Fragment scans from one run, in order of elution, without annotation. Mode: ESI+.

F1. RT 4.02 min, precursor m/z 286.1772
[130.064, 3]
[144.043, 5]
[145.057, 3]
[146.056, 5]
[147.062, 4]
[156.077, 7]
[158.061, 15]
[159.067, 54]
[160.071, 7]
[162.052, 15]
[163.054, 4]
[172.075, 31]
[173.081, 4]
[174.053, 9]
[175.062, 36]
[176.069, 9]
[177.074, 3]
[183.069, 15]
[184.075, 30]
[185.081, 7]
[186.066, 11]
[188.070, 8]
[196.076, 3]
[198.090, 50]
[199.095, 7]
[200.100, 4]
[201.082, 7]
[202.083, 7]
[210.098, 3]
[212.106, 8]
[226.118, 12]
[228.139, 3]
[240.138, 6]
[270.187, 3]
[284.197, 11]
[286.179, 100]

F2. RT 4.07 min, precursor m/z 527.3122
[175.054, 9]
[185.087, 7]
[186.094, 4]
[190.010, 7]
[250.181, 7]
[256.185, 5]
[260.164, 9]
[270.186, 100]
[271.187, 10]
[272.196, 16]
[283.065, 8]
[284.139, 6]
[314.160, 6]
[381.260, 5]
[382.253, 8]
[418.873, 5]
[437.203, 6]
[527.305, 16]

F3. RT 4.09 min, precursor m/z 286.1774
[130.063, 7]
[146.061, 7]
[156.077, 6]
[158.059, 20]
[159.068, 80]
[160.075, 8]
[162.053, 14]
[163.058, 5]
[171.068, 4]
[172.076, 26]
[173.077, 4]
[174.059, 9]
[175.062, 30]
[176.069, 6]
[182.102, 3]
[183.069, 19]
[184.075, 59]
[185.082, 23]
[186.086, 24]
[187.059, 3]
[188.071, 16]
[198.091, 62]
[199.092, 11]
[200.105, 3]
[201.076, 3]
[202.093, 4]
[212.107, 4]
[213.109, 4]
[226.124, 9]
[228.145, 3]
[240.136, 8]
[241.137, 4]
[268.162, 3]
[270.183, 6]
[284.194, 7]
[286.180, 100]

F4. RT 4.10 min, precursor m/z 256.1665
[118.064, 6]
[144.045, 5]
[146.053, 12]
[147.073, 19]
[158.062, 10]
[159.067, 55]
[160.074, 5]
[168.083, 9]
[169.134, 7]
[172.076, 26]
[173.079, 20]
[174.055, 13]
[175.063, 100]
[183.072, 10]
[184.072, 17]
[185.086, 7]
[186.056, 85]
[187.055, 14]
[187.951, 4]
[188.070, 34]
[189.080, 13]
[190.080, 6]
[197.068, 4]
[198.086, 13]
[199.069, 6]
[200.072, 13]
[202.084, 16]
[211.080, 13]
[216.926, 5]
[229.032, 4]
[252.951, 4]
[256.165, 28]

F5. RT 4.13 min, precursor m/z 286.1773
[118.065, 2]
[120.043, 2]
[130.066, 6]
[133.049, 2]
[144.044, 4]
[145.052, 2]
[146.059, 4]
[147.070, 2]
[156.077, 4]
[158.059, 13]
[159.067, 50]
[160.076, 7]
[162.053, 9]
[167.074, 3]
[170.092, 2]
[171.070, 3]
[172.076, 17]
[174.058, 4]
[175.061, 19]
[176.069, 12]
[183.066, 8]
[184.074, 38]
[185.081, 11]
[186.079, 7]
[188.071, 5]
[196.070, 2]
[198.091, 47]
[199.096, 4]
[212.109, 9]
[214.124, 3]
[226.121, 6]
[240.139, 4]
[241.150, 2]
[268.170, 3]
[284.203, 8]
[286.180, 100]

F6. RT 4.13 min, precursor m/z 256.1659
[115.056, 3]
[130.066, 7]
[132.043, 5]
[138.035, 5]
[146.061, 16]
[147.069, 18]
[159.066, 35]
[160.067, 13]
[162.097, 4]
[168.078, 5]
[170.064, 3]
[171.806, 3]
[172.073, 12]
[173.081, 4]
[174.064, 8]
[175.062, 100]
[176.070, 8]
[182.090, 3]
[183.063, 4]
[184.077, 58]
[185.083, 35]
[186.058, 53]
[188.071, 29]
[189.080, 5]
[198.095, 3]
[200.075, 4]
[202.086, 3]
[210.078, 5]
[212.072, 4]
[214.091, 4]
[214.810, 4]

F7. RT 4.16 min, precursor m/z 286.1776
[105.040, 2]
[130.064, 3]
[144.045, 3]
[146.060, 3]
[156.083, 4]
[158.059, 16]
[159.067, 69]
[160.072, 10]
[162.054, 18]
[163.054, 3]
[168.076, 3]
[170.061, 3]
[171.065, 3]
[172.075, 20]
[173.083, 4]
[174.059, 7]
[175.062, 23]
[176.070, 5]
[177.045, 3]
[183.068, 16]
[184.076, 36]
[185.079, 13]
[186.085, 13]
[188.069, 7]
[196.074, 5]
[198.091, 62]
[199.099, 10]
[200.073, 11]
[201.083, 3]
[202.085, 4]
[210.089, 3]
[212.106, 8]
[226.123, 4]
[240.136, 4]
[284.202, 7]
[286.180, 100]

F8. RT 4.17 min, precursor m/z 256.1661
[106.064, 3]
[120.046, 5]
[128.053, 4]
[130.066, 3]
[133.048, 4]
[145.926, 3]
[146.062, 14]
[147.071, 8]
[158.061, 6]
[159.067, 100]
[160.071, 4]
[172.076, 38]
[173.086, 9]
[174.057, 3]
[175.063, 53]
[176.072, 3]
[184.083, 7]
[185.085, 8]
[186.055, 66]
[187.068, 3]
[188.074, 9]
[188.143, 3]
[198.089, 7]
[198.916, 3]
[200.071, 5]
[201.090, 3]
[202.082, 5]
[228.145, 3]
[230.114, 3]
[252.951, 2]
[253.945, 4]
[256.170, 12]

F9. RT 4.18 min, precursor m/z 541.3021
[159.071, 2]
[162.056, 3]
[184.079, 4]
[204.082, 3]
[214.119, 3]
[226.128, 2]
[229.167, 4]
[247.938, 2]
[256.175, 2]
[257.974, 4]
[258.178, 2]
[270.185, 100]
[271.181, 20]
[272.197, 48]
[273.206, 6]
[274.180, 3]
[275.185, 5]
[282.165, 2]
[284.197, 2]
[286.178, 14]
[287.172, 3]
[288.182, 3]
[302.964, 3]
[377.982, 3]
[404.479, 4]
[430.114, 2]
[442.979, 4]
[518.211, 3]

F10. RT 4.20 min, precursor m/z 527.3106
[113.069, 6]
[159.068, 7]
[160.066, 5]
[169.043, 5]
[173.078, 7]
[184.074, 7]
[211.127, 16]
[250.161, 7]
[260.169, 7]
[269.170, 6]
[270.186, 100]
[271.184, 14]
[272.197, 31]
[276.159, 5]
[332.149, 4]
[353.292, 7]
[357.193, 3]
[359.235, 5]
[373.694, 6]
[381.267, 15]
[382.282, 13]
[437.012, 3]
[466.066, 6]
[527.317, 30]

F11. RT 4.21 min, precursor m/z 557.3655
[162.048, 4]
[174.128, 5]
[185.078, 7]
[197.032, 7]
[198.081, 7]
[200.095, 4]
[227.117, 4]
[235.091, 6]
[268.167, 4]
[270.186, 100]
[271.192, 13]
[272.204, 67]
[273.213, 7]
[273.894, 2]
[274.192, 7]
[284.193, 5]
[286.184, 46]
[286.292, 5]
[287.184, 13]
[288.201, 24]
[289.208, 10]
[293.138, 6]
[296.185, 7]
[300.207, 5]
[347.149, 4]
[347.886, 7]
[353.005, 10]
[357.835, 4]
[379.284, 6]
[460.359, 4]
[467.843, 5]
[506.583, 8]
[507.803, 5]
[520.987, 6]

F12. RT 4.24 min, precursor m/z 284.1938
[130.065, 5]
[132.043, 5]
[133.049, 4]
[145.057, 5]
[146.060, 9]
[147.065, 4]
[154.064, 4]
[156.082, 13]
[158.058, 29]
[159.068, 80]
[160.074, 21]
[162.056, 27]
[168.075, 8]
[170.089, 7]
[171.067, 5]
[172.074, 44]
[173.076, 6]
[174.055, 18]
[175.064, 33]
[176.069, 19]
[183.066, 35]
[184.077, 63]
[185.080, 20]
[186.058, 29]
[188.069, 15]
[192.063, 5]
[198.091, 100]
[200.074, 7]
[201.078, 5]
[210.085, 5]
[212.106, 29]
[214.116, 5]
[223.186, 4]
[226.118, 19]
[240.138, 19]
[268.175, 8]

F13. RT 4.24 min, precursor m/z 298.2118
[98.972, 8]
[131.027, 8]
[132.087, 6]
[145.057, 12]
[156.081, 11]
[158.059, 19]
[159.067, 100]
[160.074, 29]
[161.076, 10]
[162.048, 7]
[168.075, 12]
[171.063, 10]
[172.077, 60]
[173.081, 9]
[175.055, 14]
[176.068, 12]
[183.069, 8]
[184.070, 14]
[186.059, 7]
[197.086, 9]
[198.060, 9]
[200.099, 8]
[202.075, 8]
[211.104, 10]
[212.109, 24]
[212.918, 8]
[216.101, 11]
[224.101, 11]
[225.123, 13]
[240.132, 6]
[242.062, 9]
[245.116, 7]
[253.032, 9]
[282.176, 11]
[296.204, 26]

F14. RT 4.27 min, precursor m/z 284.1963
[116.053, 6]
[128.052, 5]
[130.066, 12]
[132.044, 7]
[144.042, 7]
[146.057, 26]
[156.079, 8]
[158.058, 41]
[159.066, 82]
[160.072, 32]
[162.053, 26]
[168.081, 5]
[170.091, 8]
[171.062, 7]
[172.075, 36]
[173.080, 7]
[174.054, 16]
[175.062, 52]
[176.072, 10]
[183.066, 49]
[184.074, 98]
[185.082, 13]
[186.061, 31]
[188.068, 17]
[196.069, 5]
[198.091, 100]
[199.098, 13]
[200.074, 5]
[202.085, 7]
[212.105, 23]
[213.112, 6]
[226.121, 7]
[240.133, 27]
[242.153, 6]
[268.166, 7]
[284.198, 39]

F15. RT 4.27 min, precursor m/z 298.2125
[95.080, 4]
[132.043, 5]
[142.071, 3]
[145.057, 3]
[147.060, 3]
[156.043, 5]
[158.059, 7]
[159.066, 34]
[160.069, 8]
[161.068, 3]
[162.056, 3]
[163.023, 3]
[172.076, 58]
[173.078, 18]
[174.054, 7]
[175.063, 3]
[176.068, 6]
[184.074, 17]
[186.087, 17]
[188.064, 2]
[198.092, 6]
[200.107, 4]
[202.092, 3]
[210.099, 5]
[211.079, 3]
[212.108, 13]
[215.838, 3]
[219.072, 3]
[224.110, 4]
[228.136, 3]
[231.081, 3]
[235.110, 5]
[245.105, 3]
[267.968, 3]
[296.205, 16]
[298.215, 100]

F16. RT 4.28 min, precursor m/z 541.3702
[172.073, 3]
[268.170, 4]
[270.183, 100]
[271.187, 17]
[272.200, 96]
[273.203, 10]
[284.189, 2]
[286.181, 11]

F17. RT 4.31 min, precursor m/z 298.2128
[102.988, 4]
[130.069, 6]
[144.048, 4]
[145.071, 5]
[154.059, 6]
[158.061, 10]
[159.067, 89]
[160.072, 16]
[162.059, 10]
[169.084, 4]
[170.114, 4]
[172.076, 100]
[173.081, 14]
[174.085, 24]
[175.063, 8]
[177.084, 5]
[182.089, 6]
[183.068, 15]
[184.069, 14]
[187.086, 6]
[188.069, 4]
[189.071, 5]
[198.087, 15]
[199.125, 5]
[202.083, 4]
[210.099, 5]
[212.109, 5]
[214.121, 5]
[216.100, 6]
[226.121, 5]
[228.049, 5]
[230.091, 6]
[253.022, 5]
[283.033, 4]
[283.204, 8]
[296.199, 18]

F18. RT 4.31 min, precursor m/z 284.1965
[129.066, 5]
[130.065, 4]
[132.044, 5]
[145.054, 4]
[146.064, 8]
[156.079, 3]
[158.058, 16]
[159.067, 60]
[160.072, 15]
[162.054, 17]
[163.055, 3]
[168.079, 3]
[172.074, 37]
[174.053, 9]
[175.061, 25]
[176.070, 7]
[177.047, 4]
[183.067, 15]
[184.074, 67]
[185.082, 8]
[186.061, 16]
[188.070, 10]
[189.067, 3]
[196.073, 9]
[197.081, 4]
[198.091, 100]
[199.093, 8]
[202.085, 6]
[212.107, 16]
[216.100, 3]
[226.119, 8]
[240.138, 10]
[254.155, 4]
[256.134, 3]
[268.166, 4]
[284.200, 20]

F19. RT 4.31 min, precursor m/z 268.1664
[159.066, 31]
[160.072, 3]
[168.080, 13]
[172.075, 25]
[184.076, 100]
[185.083, 47]
[186.090, 11]
[198.092, 7]

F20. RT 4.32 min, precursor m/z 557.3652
[172.070, 3]
[173.086, 2]
[184.076, 3]
[198.080, 3]
[270.183, 88]
[271.188, 15]
[272.201, 100]
[273.197, 13]
[282.154, 3]
[284.197, 4]
[286.179, 41]
[287.180, 12]
[288.195, 37]
[289.193, 8]
[290.850, 2]
[292.156, 2]
[293.082, 3]
[353.004, 2]
[426.249, 2]

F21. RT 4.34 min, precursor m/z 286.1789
[120.044, 2]
[130.064, 3]
[132.046, 2]
[144.044, 2]
[145.052, 2]
[146.059, 5]
[156.079, 4]
[158.060, 10]
[159.068, 54]
[160.073, 7]
[162.054, 15]
[170.064, 2]
[171.067, 2]
[172.075, 20]
[173.082, 3]
[174.055, 4]
[175.061, 14]
[176.066, 4]
[183.068, 12]
[184.076, 41]
[185.081, 11]
[186.081, 8]
[188.070, 3]
[196.076, 1]
[198.092, 49]
[199.095, 10]
[200.096, 2]
[202.085, 2]
[212.106, 8]
[226.123, 5]
[227.127, 2]
[240.139, 7]
[268.171, 3]
[270.185, 2]
[284.200, 2]
[286.182, 100]

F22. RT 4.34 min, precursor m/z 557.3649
[158.061, 3]
[159.064, 4]
[198.096, 2]
[225.161, 3]
[270.185, 83]
[271.190, 18]
[272.202, 61]
[273.206, 9]
[284.208, 3]
[285.208, 2]
[286.180, 100]
[287.184, 19]
[288.194, 26]
[289.204, 3]
[321.284, 2]
[323.998, 2]

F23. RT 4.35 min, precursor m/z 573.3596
[286.180, 100]
[287.183, 23]
[288.193, 31]
[289.203, 4]
[298.212, 3]

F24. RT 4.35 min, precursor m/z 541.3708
[198.090, 3]
[270.186, 100]
[271.189, 17]
[272.201, 50]
[273.206, 9]
[284.207, 4]
[286.181, 11]
[288.195, 3]
[461.139, 2]

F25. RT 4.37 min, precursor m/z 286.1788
[130.067, 2]
[144.048, 2]
[145.048, 3]
[146.059, 12]
[147.065, 4]
[156.076, 3]
[158.059, 18]
[159.068, 100]
[160.073, 8]
[162.054, 22]
[169.085, 2]
[172.075, 33]
[173.081, 8]
[174.056, 8]
[175.062, 40]
[176.069, 5]
[183.067, 13]
[184.076, 34]
[185.081, 13]
[186.085, 15]
[187.066, 3]
[188.070, 12]
[189.075, 3]
[196.075, 2]
[198.091, 47]
[199.096, 7]
[200.102, 4]
[201.081, 2]
[202.082, 3]
[212.106, 6]
[226.124, 3]
[240.141, 6]
[270.184, 6]
[284.196, 7]
[286.181, 82]

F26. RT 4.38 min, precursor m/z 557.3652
[115.913, 4]
[159.063, 4]
[184.074, 4]
[186.112, 3]
[198.081, 3]
[218.902, 4]
[226.128, 2]
[270.184, 100]
[271.192, 15]
[272.203, 56]
[273.209, 12]
[282.187, 5]
[284.195, 4]
[285.197, 3]
[286.179, 19]
[287.187, 3]
[288.196, 66]
[298.224, 6]
[299.215, 3]
[299.766, 3]
[308.078, 3]
[361.874, 2]
[393.948, 4]
[426.145, 4]
[457.274, 4]
[461.208, 2]

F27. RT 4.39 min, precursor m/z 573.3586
[115.961, 5]
[162.048, 7]
[177.008, 6]
[204.037, 6]
[207.071, 6]
[260.180, 5]
[267.166, 6]
[270.186, 5]
[272.201, 11]
[284.205, 6]
[286.182, 49]
[287.176, 16]
[288.192, 100]
[289.191, 10]
[290.948, 6]
[298.231, 16]
[299.207, 12]
[300.186, 14]
[301.194, 5]
[314.082, 6]
[316.118, 5]
[317.139, 5]
[326.009, 8]
[335.982, 6]
[375.335, 6]
[420.323, 6]
[437.203, 5]
[549.953, 7]

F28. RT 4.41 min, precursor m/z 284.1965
[129.064, 2]
[130.066, 3]
[145.065, 3]
[146.062, 17]
[147.065, 9]
[156.075, 4]
[158.060, 8]
[159.066, 58]
[160.074, 16]
[162.051, 3]
[168.085, 4]
[172.074, 30]
[173.083, 6]
[174.054, 11]
[175.060, 30]
[176.066, 5]
[180.074, 3]
[182.092, 4]
[183.069, 3]
[184.073, 43]
[185.088, 16]
[186.058, 29]
[187.090, 4]
[188.069, 17]
[189.075, 3]
[190.071, 2]
[196.075, 2]
[198.090, 40]
[199.100, 5]
[201.083, 3]
[202.085, 11]
[212.105, 5]
[226.122, 4]
[240.143, 4]
[270.185, 3]
[284.199, 100]

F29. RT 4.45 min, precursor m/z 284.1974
[105.038, 4]
[116.050, 2]
[120.046, 4]
[130.063, 7]
[132.078, 2]
[133.051, 3]
[146.059, 15]
[147.062, 4]
[158.060, 13]
[159.069, 100]
[160.073, 23]
[162.056, 8]
[168.083, 3]
[172.075, 34]
[173.076, 8]
[174.055, 17]
[175.062, 50]
[176.068, 10]
[183.070, 7]
[184.073, 22]
[185.083, 8]
[186.063, 23]
[187.057, 2]
[188.069, 6]
[196.084, 3]
[198.090, 36]
[199.100, 5]
[200.092, 5]
[201.079, 5]
[202.090, 5]
[212.106, 11]
[213.107, 5]
[240.134, 5]
[242.141, 3]
[249.134, 3]
[284.199, 65]

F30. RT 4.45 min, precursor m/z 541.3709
[270.187, 40]
[271.190, 7]
[272.202, 100]
[273.205, 11]

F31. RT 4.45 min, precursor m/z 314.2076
[130.065, 11]
[132.042, 6]
[144.045, 5]
[146.059, 5]
[154.067, 6]
[158.060, 22]
[159.067, 84]
[160.073, 20]
[162.053, 8]
[170.055, 6]
[172.076, 42]
[173.074, 10]
[174.058, 6]
[175.061, 22]
[176.069, 8]
[177.076, 5]
[184.078, 16]
[185.080, 15]
[186.091, 15]
[188.067, 8]
[189.077, 7]
[196.075, 6]
[197.072, 4]
[198.092, 6]
[202.085, 9]
[210.091, 6]
[211.097, 7]
[212.107, 10]
[216.101, 6]
[227.102, 6]
[261.858, 5]
[280.882, 5]
[296.202, 15]
[297.198, 4]
[312.190, 7]
[314.211, 100]

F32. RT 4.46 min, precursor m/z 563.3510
[122.990, 5]
[159.068, 7]
[170.097, 8]
[186.024, 5]
[259.122, 6]
[272.202, 100]
[273.205, 80]
[274.195, 14]
[275.174, 5]
[275.894, 5]
[281.063, 6]
[284.160, 5]
[288.196, 56]
[289.197, 34]
[290.196, 14]
[292.167, 6]
[294.189, 18]
[295.182, 4]
[296.190, 5]
[298.223, 4]
[306.134, 5]
[367.363, 9]
[388.212, 4]
[444.416, 6]
[563.358, 4]

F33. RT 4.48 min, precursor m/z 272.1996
[146.059, 1]
[158.057, 1]
[159.068, 36]
[160.072, 5]
[172.075, 18]
[173.080, 4]
[175.062, 5]
[184.075, 13]
[185.081, 7]
[186.088, 3]
[187.091, 1]
[188.070, 2]
[198.091, 1]
[270.186, 12]
[272.203, 100]

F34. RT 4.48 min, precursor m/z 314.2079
[130.064, 7]
[145.046, 4]
[146.057, 3]
[154.061, 5]
[158.058, 25]
[159.067, 73]
[160.072, 11]
[161.076, 4]
[162.054, 17]
[172.075, 40]
[173.077, 11]
[174.054, 11]
[175.063, 20]
[176.072, 9]
[183.066, 11]
[184.076, 27]
[185.083, 9]
[186.087, 8]
[188.073, 7]
[196.077, 5]
[197.082, 5]
[198.090, 21]
[199.097, 13]
[202.086, 6]
[210.089, 7]
[212.103, 4]
[216.100, 13]
[224.101, 8]
[226.118, 4]
[230.115, 5]
[244.128, 4]
[245.098, 4]
[263.112, 3]
[296.203, 7]
[312.191, 6]
[314.212, 100]

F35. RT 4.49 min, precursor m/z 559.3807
[85.095, 2]
[161.967, 2]
[172.015, 3]
[172.073, 5]
[186.087, 6]
[203.027, 2]
[270.184, 43]
[271.189, 9]
[272.200, 100]
[273.197, 10]
[274.191, 4]
[276.159, 2]
[285.203, 3]
[286.184, 5]
[287.207, 3]
[288.196, 85]
[289.200, 20]
[298.212, 3]
[303.175, 3]
[312.919, 3]
[318.923, 3]
[378.068, 3]
[391.093, 2]
[391.774, 4]
[432.378, 3]
[513.059, 2]
[515.849, 3]

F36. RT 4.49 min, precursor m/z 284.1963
[116.050, 3]
[130.070, 6]
[133.063, 3]
[144.044, 5]
[146.059, 9]
[147.067, 11]
[158.061, 10]
[159.067, 100]
[160.066, 8]
[162.053, 16]
[163.058, 2]
[168.083, 11]
[171.063, 3]
[172.075, 35]
[173.085, 2]
[174.051, 19]
[175.063, 50]
[176.071, 3]
[177.079, 3]
[184.078, 21]
[185.085, 20]
[186.056, 63]
[187.060, 5]
[188.069, 18]
[189.071, 3]
[198.095, 9]
[199.096, 6]
[200.083, 4]
[202.082, 5]
[204.857, 2]
[212.104, 2]
[241.144, 3]
[242.153, 2]
[245.125, 4]
[268.171, 3]
[270.181, 3]

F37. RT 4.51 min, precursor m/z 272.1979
[146.062, 2]
[147.065, 2]
[158.058, 4]
[159.068, 98]
[160.072, 16]
[168.079, 5]
[169.087, 2]
[172.075, 63]
[173.080, 11]
[174.088, 2]
[175.063, 21]
[184.076, 59]
[185.083, 32]
[186.082, 12]
[187.098, 2]
[188.069, 5]
[198.091, 10]
[270.186, 100]

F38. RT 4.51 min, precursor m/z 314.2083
[146.054, 6]
[158.060, 11]
[159.067, 54]
[160.072, 16]
[162.055, 10]
[172.074, 28]
[173.082, 9]
[174.056, 8]
[175.061, 19]
[176.065, 3]
[183.064, 4]
[184.075, 18]
[185.079, 3]
[186.089, 10]
[188.071, 12]
[189.074, 3]
[196.077, 5]
[198.091, 10]
[199.095, 5]
[202.087, 7]
[203.086, 3]
[210.092, 5]
[211.097, 3]
[212.110, 6]
[216.099, 10]
[224.105, 3]
[226.119, 3]
[227.095, 3]
[230.119, 4]
[240.143, 2]
[245.106, 3]
[272.197, 3]
[296.198, 13]
[297.207, 3]
[312.194, 4]
[314.212, 100]

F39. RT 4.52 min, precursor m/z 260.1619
[93.052, 2]
[104.045, 2]
[105.029, 2]
[130.064, 3]
[133.063, 2]
[145.049, 2]
[146.060, 15]
[147.065, 15]
[159.060, 2]
[162.049, 3]
[170.056, 2]
[174.046, 2]
[175.063, 71]
[176.069, 8]
[184.073, 2]
[186.054, 16]
[187.058, 2]
[188.068, 9]
[189.077, 6]
[190.080, 1]
[198.090, 3]
[199.096, 2]
[212.063, 2]
[216.110, 2]
[228.117, 2]
[258.150, 7]
[260.165, 100]

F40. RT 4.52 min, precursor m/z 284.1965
[86.033, 3]
[116.050, 3]
[118.057, 3]
[130.062, 3]
[142.063, 4]
[143.060, 3]
[144.084, 3]
[146.060, 16]
[147.065, 8]
[156.083, 3]
[159.069, 21]
[160.076, 9]
[162.057, 10]
[168.075, 4]
[172.076, 13]
[173.080, 5]
[174.053, 14]
[175.063, 100]
[176.069, 13]
[183.070, 7]
[184.074, 13]
[185.082, 21]
[186.056, 84]
[187.055, 5]
[188.070, 20]
[189.087, 5]
[198.093, 25]
[199.088, 5]
[200.070, 17]
[201.078, 7]
[202.082, 19]
[212.095, 3]
[214.087, 5]
[244.125, 4]
[270.180, 3]
[284.201, 72]

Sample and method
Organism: Pseudomonas aeruginosa
MS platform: microTOF LC
This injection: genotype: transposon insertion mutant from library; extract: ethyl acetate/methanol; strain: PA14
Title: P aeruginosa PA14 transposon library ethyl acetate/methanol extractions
